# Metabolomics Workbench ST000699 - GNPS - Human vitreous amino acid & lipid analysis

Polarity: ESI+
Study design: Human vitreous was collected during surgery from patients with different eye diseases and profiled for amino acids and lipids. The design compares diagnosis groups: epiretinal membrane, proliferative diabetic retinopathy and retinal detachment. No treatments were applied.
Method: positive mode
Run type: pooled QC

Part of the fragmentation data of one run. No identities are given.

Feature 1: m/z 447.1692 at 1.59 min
strong (>30%): 447.1688
medium (5-30%): 335.0438 280.9624 391.1101 327.1968 147.1195 259.0100
weak (<5%): 285.1729 364.9890 267.1667

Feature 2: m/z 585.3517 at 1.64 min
strong (>30%): 585.3510 553.2479
medium (5-30%): 437.1961 171.1457 457.1649 59.0627 113.0949
weak (<5%): 473.2632 262.9692 561.3849

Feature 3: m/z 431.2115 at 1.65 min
strong (>30%): 431.2116
medium (5-30%): 225.0447
weak (<5%): 225.0708 161.0713 140.9890 246.9030 186.1019 57.0684

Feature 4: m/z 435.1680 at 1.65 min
strong (>30%): 435.1659 229.0025 183.0400
medium (5-30%): 379.1087 165.0311 256.9592 83.0528 117.0104
weak (<5%): 159.0147 147.0181

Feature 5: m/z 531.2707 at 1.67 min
strong (>30%): 531.2742 119.0865
medium (5-30%): 263.1297 369.2433 339.0800 356.2937 243.1133
weak (<5%): 133.0642 117.0996 133.0777

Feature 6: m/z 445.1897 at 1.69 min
strong (>30%): 445.1919
medium (5-30%): 389.1221 279.1119 333.0626 223.0544 147.1110 215.1405
weak (<5%): 83.0502 57.0710 163.0487

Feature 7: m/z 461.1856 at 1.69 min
strong (>30%): 461.1837 433.1508
medium (5-30%): 377.0904 215.1447 321.0399 405.1310 401.1463 299.1843 245.0003 359.2037

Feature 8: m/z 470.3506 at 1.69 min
strong (>30%): 285.1789 284.1794 453.3685 133.0877 470.3495 283.1776
medium (5-30%): 89.0595 177.1114 362.2248 178.1165

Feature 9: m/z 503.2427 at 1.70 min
strong (>30%): 105.0711 338.9855 119.0886 420.9751 380.8926 338.9639 59.0626
medium (5-30%): 119.0493 323.2171 262.9801

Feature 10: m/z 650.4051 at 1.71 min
strong (>30%): 650.4057
medium (5-30%): 531.2751 88.1145
weak (<5%): 173.0861 119.0801

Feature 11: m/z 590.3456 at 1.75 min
strong (>30%): 590.3415
medium (5-30%): 88.1132 435.1710 510.4325 474.1338 493.4058 491.2374 183.0434 573.3964 510.4589

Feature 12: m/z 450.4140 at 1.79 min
strong (>30%): 450.4109 88.1119 433.1653

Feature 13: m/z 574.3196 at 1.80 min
strong (>30%): 557.2894 119.0855 574.3161
medium (5-30%): 423.2143 539.2698 421.2058 133.0670 421.2283 271.1386 289.1485

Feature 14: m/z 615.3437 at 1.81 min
strong (>30%): 615.3431
medium (5-30%): 416.2574 415.2523 533.3594 59.0662
weak (<5%): 177.1121 133.0860 598.4786 134.0906 221.1326

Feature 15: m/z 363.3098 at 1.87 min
strong (>30%): 328.2578 201.1502 195.1261
medium (5-30%): 89.0611 133.0860 202.1552 251.0471 327.2292 281.1834 233.0055

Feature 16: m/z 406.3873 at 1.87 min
strong (>30%): 88.1132 406.3925
medium (5-30%): 389.2687 389.1002 223.0711 297.0810 281.0530 281.0651 239.0604
weak (<5%): 227.1208

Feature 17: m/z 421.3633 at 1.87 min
strong (>30%): 421.3680 256.9648
medium (5-30%): 338.9659 172.9456 275.0088 274.9737 59.0659 198.9705 321.1610 102.1292

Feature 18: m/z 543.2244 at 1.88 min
strong (>30%): 487.1596 543.2283
medium (5-30%): 280.9968

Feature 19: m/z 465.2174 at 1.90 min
strong (>30%): 235.1477 331.1453 220.1246
medium (5-30%): 237.1624 281.1087 197.0697 465.2143 223.1467 313.1289 299.1202

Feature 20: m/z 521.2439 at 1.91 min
strong (>30%): 465.1773 259.0138 510.3436 473.2553 184.0718
medium (5-30%): 213.0519 510.3667 492.3448 355.2839 409.1221

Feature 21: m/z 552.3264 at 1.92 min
strong (>30%): 552.3185 88.1122
medium (5-30%): 235.1442 478.3105 329.0840
weak (<5%): 237.1565 535.2751 490.0118 121.0949 438.1948

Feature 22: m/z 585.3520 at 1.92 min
strong (>30%): 585.3480
medium (5-30%): 59.0627 171.1506 113.0964 473.2679 420.9744 437.1874
weak (<5%): 529.0801 437.1956 435.1100

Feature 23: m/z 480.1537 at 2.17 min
strong (>30%): 281.0507 223.0625 297.0809 355.0686 371.0980 463.1295 207.0320
medium (5-30%): 266.9957 445.1220 149.0421

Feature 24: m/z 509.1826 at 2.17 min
strong (>30%): 509.1834
medium (5-30%): 453.1213 492.2222 380.0960 435.1547 436.1673
weak (<5%): 379.0984 436.1960 223.0550 342.8604

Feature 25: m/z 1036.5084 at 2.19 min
strong (>30%): 531.2734 548.3003 1036.5035
medium (5-30%): 397.1992
weak (<5%): 119.0857 411.1810

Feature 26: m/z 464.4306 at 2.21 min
strong (>30%): 88.1134 464.4264
medium (5-30%): 171.1372 429.0913 281.0418 282.0473
weak (<5%): 223.0544 344.1445 447.1598 303.1862

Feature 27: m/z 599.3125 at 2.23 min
strong (>30%): 599.3080 531.2756
medium (5-30%): 582.2454 119.0841 69.0462 539.2730 411.1871 397.2018 493.1825 263.1225

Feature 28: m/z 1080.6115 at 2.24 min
strong (>30%): 532.2728 533.2778 531.2713 549.3029
medium (5-30%): 548.3011 550.3056 397.1973
weak (<5%): 119.0855 398.2000 411.1828

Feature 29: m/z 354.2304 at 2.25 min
strong (>30%): 295.1938 313.2049
medium (5-30%): 354.2310 273.2357 296.1981 331.2207 319.2634
weak (<5%): 337.2520 337.2226 337.2986

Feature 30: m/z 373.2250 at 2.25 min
strong (>30%): 295.1919 313.2066
medium (5-30%): 355.2234 289.9456 271.9384 373.2210 315.1565

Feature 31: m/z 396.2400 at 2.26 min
strong (>30%): 295.1935 313.2042
medium (5-30%): 355.2151
weak (<5%): 379.3333 196.1258 373.2286 195.1243 336.2254

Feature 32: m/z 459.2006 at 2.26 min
strong (>30%): 459.2015
medium (5-30%): 301.2051 339.2498 297.2289 295.1904 279.2277 321.2372 313.2086 399.2001 355.2186

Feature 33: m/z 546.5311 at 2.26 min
strong (>30%): 529.2551 385.3233 356.2876 357.2892
medium (5-30%): 113.0965 384.3156 473.2023 383.3095 417.1552 529.3604

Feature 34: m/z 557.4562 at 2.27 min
strong (>30%): 301.2114
weak (<5%): 455.2124 437.1977 499.2987 301.2628 319.2193 487.1648

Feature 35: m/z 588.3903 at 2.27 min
strong (>30%): 588.3842 468.1437 468.1607
medium (5-30%): 88.1111 500.2469 425.3476

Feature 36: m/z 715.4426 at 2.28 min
strong (>30%): 655.4167
medium (5-30%): 459.1997 715.4336 301.2144
weak (<5%): 656.4185 355.2745

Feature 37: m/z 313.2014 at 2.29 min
strong (>30%): 295.1948 313.2023 149.0241
medium (5-30%): 91.0540 205.0884
weak (<5%): 296.1945 139.0831

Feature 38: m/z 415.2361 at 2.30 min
strong (>30%): 295.1947 313.2054
medium (5-30%): 355.2157 296.1987
weak (<5%): 119.0853 373.2319 331.2225 98.9754

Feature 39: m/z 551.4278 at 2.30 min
strong (>30%): 534.2930 295.1935 551.4316 119.0864
medium (5-30%): 313.2024 310.1343 264.1223 309.1392 238.1630 120.0893

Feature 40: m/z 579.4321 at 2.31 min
strong (>30%): 579.4338 301.2100
medium (5-30%): 553.2287 519.2653
weak (<5%): 562.2916 561.2646 235.1612 519.2128

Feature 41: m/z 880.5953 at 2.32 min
strong (>30%): 531.2750
medium (5-30%): 548.2993 350.3271 411.1804 151.0967 333.3012 880.5939 397.1975 119.0841
weak (<5%): 263.1293

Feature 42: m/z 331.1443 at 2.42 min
strong (>30%): 331.1441 220.1240 235.1475
medium (5-30%): 149.0257 314.1530 236.1217 271.9394 205.1015 92.0596 234.1384

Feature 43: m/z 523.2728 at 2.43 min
strong (>30%): 523.2730
medium (5-30%): 59.0631 403.2090 235.1551
weak (<5%): 59.0779

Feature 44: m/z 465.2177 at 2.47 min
strong (>30%): 235.1478 331.1456 220.1251
medium (5-30%): 237.1638 223.1463 465.2229 281.1126 119.0842 225.0667 299.1222

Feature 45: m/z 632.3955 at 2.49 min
strong (>30%): 102.1272 88.1136
medium (5-30%): 533.2964
weak (<5%): 133.0843

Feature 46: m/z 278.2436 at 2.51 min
strong (>30%): 158.0116 278.2444 98.9754
medium (5-30%): 218.0303 176.0244 218.0710 104.9933
weak (<5%): 261.1418 261.1699 158.9931

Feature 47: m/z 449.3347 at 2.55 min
strong (>30%): 449.3399 59.0622
medium (5-30%): 359.1990
weak (<5%): 280.9843

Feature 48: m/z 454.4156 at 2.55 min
strong (>30%): 241.1536 240.1512 437.3736 239.1451 413.2710 133.0850
medium (5-30%): 89.0604 134.0877 177.1087 152.0980

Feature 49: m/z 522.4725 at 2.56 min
strong (>30%): 522.4704
medium (5-30%): 88.1129 505.2363 379.0936
weak (<5%): 356.2813 355.2910 449.1266 378.2714 327.2468

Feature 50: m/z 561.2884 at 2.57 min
strong (>30%): 561.2842
medium (5-30%): 455.1693 59.0626 455.1346 396.8989
weak (<5%): 479.2135 128.9551

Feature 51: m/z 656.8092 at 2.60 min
strong (>30%): 639.3098 583.2485 637.3046
medium (5-30%): 581.2411 582.2416 656.8107 527.1846 526.1819 654.3275
weak (<5%): 525.1821

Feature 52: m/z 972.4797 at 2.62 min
strong (>30%): 637.3044
medium (5-30%): 654.3316 972.4803 581.2410

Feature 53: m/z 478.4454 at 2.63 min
strong (>30%): 88.1135 478.4509

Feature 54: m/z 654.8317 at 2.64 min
strong (>30%): 637.3019 581.2404
medium (5-30%): 525.1790 638.3088 337.0231 393.0853 582.2448
weak (<5%): 469.1158

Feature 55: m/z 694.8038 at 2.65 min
strong (>30%): 637.3050 694.8011 579.5345 581.2403 686.2802 656.2781
medium (5-30%): 665.2793 654.3298 525.1812 677.4087

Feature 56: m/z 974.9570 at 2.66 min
strong (>30%): 637.3032 974.9590 659.2847
medium (5-30%): 654.3281 638.3072 581.2415 639.3068
weak (<5%): 640.3123 966.4514 656.3370

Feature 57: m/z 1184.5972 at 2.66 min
strong (>30%): 531.2731 1184.5970
medium (5-30%): 548.2994
weak (<5%): 397.1982 637.3043 119.0851

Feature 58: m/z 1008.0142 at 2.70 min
strong (>30%): 637.3052 724.4091 638.3064 725.4128
medium (5-30%): 654.3317 1008.0173 581.2403 655.3323 369.2985 370.3010

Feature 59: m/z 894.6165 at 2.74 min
strong (>30%): 364.3419 347.3162 151.0958
medium (5-30%): 531.2743 894.6099 581.2407 525.1772 637.2995
weak (<5%): 659.2840 724.4105

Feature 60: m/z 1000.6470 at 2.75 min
strong (>30%): 364.3415 347.3145 1000.6364 151.0963
medium (5-30%): 637.3047

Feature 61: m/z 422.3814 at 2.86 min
strong (>30%): 319.2839 422.3816
medium (5-30%): 405.3546 151.0965 89.0616 133.0843
weak (<5%): 301.2753 257.2452

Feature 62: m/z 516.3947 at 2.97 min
strong (>30%): 355.2840 327.2522
medium (5-30%): 127.1112
weak (<5%): 155.1424 57.0726

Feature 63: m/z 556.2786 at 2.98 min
strong (>30%): 539.2533 373.0983 357.0681
medium (5-30%): 371.1006 159.0798 372.1026 355.0685 356.0720 223.0629 225.0593

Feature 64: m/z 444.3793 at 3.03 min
strong (>30%): 444.3752 59.0626
weak (<5%): 427.3079

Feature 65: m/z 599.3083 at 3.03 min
strong (>30%): 531.2711 599.3051 119.0872
medium (5-30%): 69.0459 397.2015 538.9295 582.3457 263.1287 307.1162 133.0640

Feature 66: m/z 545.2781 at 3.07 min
strong (>30%): 435.1704
medium (5-30%): 229.0006 183.0413 379.1057 383.3144 355.2834 356.2889
weak (<5%): 384.3245 165.0320 127.1125

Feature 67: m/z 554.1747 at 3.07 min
strong (>30%): 371.1012 355.0690
medium (5-30%): 223.0621 281.0529 554.1741 266.9981 537.1471 207.0323 297.0868 285.0074

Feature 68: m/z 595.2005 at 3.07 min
strong (>30%): 595.2012 59.0626
medium (5-30%): 207.0439 414.9591
weak (<5%): 428.8490

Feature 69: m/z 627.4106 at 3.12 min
strong (>30%): 219.1725 627.4092
medium (5-30%): 465.3978 610.3778
weak (<5%): 567.2356 565.2239 523.2390

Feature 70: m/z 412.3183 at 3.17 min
strong (>30%): 352.3107 275.2558 412.3167
medium (5-30%): 330.2424 329.2415 89.0613 107.0686 395.3014 351.3061 100.1113

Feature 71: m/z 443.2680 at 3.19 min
strong (>30%): 323.2249 309.2094 341.2386 443.2654 383.2445
medium (5-30%): 401.2572 327.2211
weak (<5%): 324.2305

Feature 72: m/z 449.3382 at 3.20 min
strong (>30%): 367.2800
medium (5-30%): 389.2628 59.0636 449.3396 407.2649 104.9930
weak (<5%): 243.0092 315.2217 389.2369

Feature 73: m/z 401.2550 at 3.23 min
strong (>30%): 323.2242
medium (5-30%): 341.2332 383.2495 383.3214 343.1960 341.2483
weak (<5%): 138.9855 340.2336

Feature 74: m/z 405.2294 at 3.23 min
strong (>30%): 405.2286 341.2354 323.2269
medium (5-30%): 364.2538 363.2175
weak (<5%): 108.1068 387.2302 345.2319

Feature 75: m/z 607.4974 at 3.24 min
strong (>30%): 607.4930 323.2245 341.2365
medium (5-30%): 219.1757
weak (<5%): 367.2823 359.2448 605.5230

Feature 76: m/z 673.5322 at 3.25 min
strong (>30%): 329.2422 673.5336
medium (5-30%): 367.2830 613.5009 389.2595

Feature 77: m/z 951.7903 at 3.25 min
strong (>30%): 667.5168
medium (5-30%): 951.7845 607.5029 891.7663
weak (<5%): 323.2284 685.5342

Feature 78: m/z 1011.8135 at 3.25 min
strong (>30%): 667.5172 1011.8060
medium (5-30%): 951.7819 727.5402 951.7026
weak (<5%): 443.2737 668.5323 653.5122 685.5234 951.7431

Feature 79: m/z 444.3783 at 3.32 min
strong (>30%): 444.3794 59.0629
medium (5-30%): 324.2280 323.2321 342.2394
weak (<5%): 427.3010 427.3904 402.2640 341.2276 384.2443

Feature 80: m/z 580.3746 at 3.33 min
strong (>30%): 536.1942 521.3814 451.3628 219.1731
medium (5-30%): 298.3127 563.3065 405.2445 113.0939 113.1085 163.1096

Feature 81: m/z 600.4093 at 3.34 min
strong (>30%): 600.4081 439.3788 220.1777 219.1748 221.1787 411.3499
medium (5-30%): 327.2512 481.2155 383.3149 499.2294

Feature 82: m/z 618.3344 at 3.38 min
strong (>30%): 618.3342 88.1129
weak (<5%): 601.3412 583.1118 601.3304 541.3082 514.2378

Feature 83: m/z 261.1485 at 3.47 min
strong (>30%): 98.9760 160.0018 99.9793 160.0397
medium (5-30%): 158.9953 141.0133 140.0014 159.0042 178.0147 95.0860

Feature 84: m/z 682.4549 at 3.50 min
strong (>30%): 665.3416 531.2698 682.4470 119.0860
medium (5-30%): 307.1195 545.2673 608.2612 424.2271 59.0670 133.0644

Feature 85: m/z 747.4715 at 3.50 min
strong (>30%): 618.3176 747.4697 674.3812 506.1912 562.2551
medium (5-30%): 730.4404 276.1001 600.2989 177.0921 400.1487

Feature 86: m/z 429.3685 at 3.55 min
strong (>30%): 429.3647 59.0628
medium (5-30%): 89.1144
weak (<5%): 309.0501

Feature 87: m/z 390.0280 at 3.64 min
strong (>30%): 355.2791 201.1472 271.9438 349.0540 260.9029 149.0225
medium (5-30%): 372.3107 229.1861 147.0691 242.9423

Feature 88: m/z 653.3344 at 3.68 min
strong (>30%): 653.3366 369.1824
medium (5-30%): 447.1699 636.3294 621.3141 181.0261
weak (<5%): 597.2717 597.2171 541.1520 580.2601

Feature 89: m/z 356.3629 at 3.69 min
strong (>30%): 59.0620 298.3098
medium (5-30%): 339.3259 161.0962 338.3278 249.1875
weak (<5%): 59.0831 88.0818 88.1136 118.0784

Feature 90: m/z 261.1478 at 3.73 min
strong (>30%): 98.9767 140.0020 159.9987
medium (5-30%): 99.9771 141.0045 158.9962 160.0370 201.0296 116.9850 142.0366

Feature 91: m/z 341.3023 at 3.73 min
strong (>30%): 341.3033
medium (5-30%): 152.0667 327.1260 254.9490
weak (<5%): 229.0315 228.1012 167.0889

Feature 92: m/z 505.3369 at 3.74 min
strong (>30%): 505.3379 59.0622
medium (5-30%): 443.2352 392.2947 378.9661 408.3489
weak (<5%): 115.0892 423.3764 344.2115 269.9047

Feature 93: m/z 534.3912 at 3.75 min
strong (>30%): 534.3876 397.0500 88.1142
medium (5-30%): 517.2269 415.0513 457.1310 517.2554 427.0813 439.1253 432.9816

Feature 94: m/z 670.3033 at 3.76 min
strong (>30%): 653.2817
medium (5-30%): 597.2144 670.3085 653.3661
weak (<5%): 541.1614 653.3429 597.2425 369.1780 541.1836 541.1467

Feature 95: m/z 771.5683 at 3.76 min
strong (>30%): 413.2690 771.5639
weak (<5%): 667.2539

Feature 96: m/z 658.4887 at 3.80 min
strong (>30%): 658.4845
medium (5-30%): 177.0905 537.8822
weak (<5%): 555.8854 133.0645 598.3812 478.8549 356.2925 459.2728 459.2466

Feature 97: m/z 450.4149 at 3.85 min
strong (>30%): 59.0629
medium (5-30%): 347.3143 60.0655 450.4163 433.3858 151.0961
weak (<5%): 341.0522 391.2831 133.0854 89.0607

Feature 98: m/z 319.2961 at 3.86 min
strong (>30%): 319.2976
medium (5-30%): 258.9825 81.0688 95.0903 67.0570
weak (<5%): 164.9240

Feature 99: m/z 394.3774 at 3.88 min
strong (>30%): 59.0628 150.0256 394.3755 151.0266 195.1219 149.0246
medium (5-30%): 152.0310 377.3317 377.3148 169.0361

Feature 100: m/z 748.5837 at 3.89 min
strong (>30%): 413.2672
medium (5-30%): 748.5746 358.3076 301.1421 358.3651
weak (<5%): 341.0950 358.2873

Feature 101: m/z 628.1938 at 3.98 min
strong (>30%): 371.1021 355.0700 628.1946
medium (5-30%): 445.1204 223.0636 281.0515 341.0185 429.0898 266.9993 297.0825

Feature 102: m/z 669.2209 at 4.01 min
strong (>30%): 669.2216
medium (5-30%): 59.0627 279.0928
weak (<5%): 482.7829 473.7733 388.9541 128.9576 59.0855

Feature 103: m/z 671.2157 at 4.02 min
strong (>30%): 59.0636 444.8288 564.8903
medium (5-30%): 627.1960 88.1238 59.0726 495.0250 460.9375 393.0173

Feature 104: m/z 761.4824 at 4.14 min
strong (>30%): 761.4822 219.1738
medium (5-30%): 744.4544
weak (<5%): 179.1058 688.3958

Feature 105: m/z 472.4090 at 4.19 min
strong (>30%): 413.2657
medium (5-30%): 414.2709 102.1286 472.4032
weak (<5%): 301.1389 335.2741 311.2167 302.1400 59.0630 455.3412

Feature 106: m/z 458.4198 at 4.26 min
strong (>30%): 88.1132 458.4156 398.2990
medium (5-30%): 351.2487 398.3319 441.2772 441.3233 441.3678 397.2989 357.2787

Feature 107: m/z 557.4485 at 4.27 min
strong (>30%): 557.4538 59.0635
medium (5-30%): 413.2669 453.1996 167.1219 167.0781 177.1046 414.2607
weak (<5%): 371.2222 499.2039

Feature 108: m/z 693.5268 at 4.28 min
strong (>30%): 693.5328 685.0318
medium (5-30%): 233.1737 173.1629 631.2061 587.1763
weak (<5%): 173.1497 117.0882 658.3618 59.0536

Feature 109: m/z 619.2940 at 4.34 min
strong (>30%): 619.2936 589.2842
weak (<5%): 507.1765 361.1516 563.2285 533.2258 394.2195 117.0133 556.8775 470.8189

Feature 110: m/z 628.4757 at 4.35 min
strong (>30%): 628.4767 177.0907
medium (5-30%): 611.4305 355.0721 371.1011 467.4070
weak (<5%): 133.0642 415.2323 593.1566 355.2759

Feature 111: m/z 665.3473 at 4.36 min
strong (>30%): 665.3491
medium (5-30%): 119.0857 237.1658 411.1727 429.1888 133.0617 279.1349 555.2151 115.1161 411.1978

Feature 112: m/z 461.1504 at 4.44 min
strong (>30%): 355.0701 299.2260 266.9946 300.2239
medium (5-30%): 271.1965 296.9531 281.0520 401.2227 341.0658 327.2396

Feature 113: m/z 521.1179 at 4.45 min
strong (>30%): 281.0503 223.0612 207.0292 352.8756
medium (5-30%): 299.0533 128.9577 372.9064 458.8278 398.8163 398.8388

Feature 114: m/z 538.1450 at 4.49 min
strong (>30%): 281.0518 223.0630 521.1163 538.1462 207.0328
medium (5-30%): 299.0613 478.8651 225.0420 297.0803 419.8523

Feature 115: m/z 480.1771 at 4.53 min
strong (>30%): 373.0953 283.0471 357.0655 480.1765 371.0995
medium (5-30%): 223.0655 281.0515 297.0809 299.0783 225.0629

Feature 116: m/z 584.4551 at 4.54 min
strong (>30%): 584.4506 177.0899
medium (5-30%): 498.2837 567.4495 522.2237 247.0082 371.2078 524.3609
weak (<5%): 133.0629 371.2325

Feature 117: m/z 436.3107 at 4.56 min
strong (>30%): 436.3115 376.2891
medium (5-30%): 394.2971 149.0258 392.2952
weak (<5%): 419.3198 391.2812 374.2810 394.3236 419.3370

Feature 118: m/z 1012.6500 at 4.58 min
strong (>30%): 675.3181 605.3123
medium (5-30%): 1012.6534
weak (<5%): 673.1753
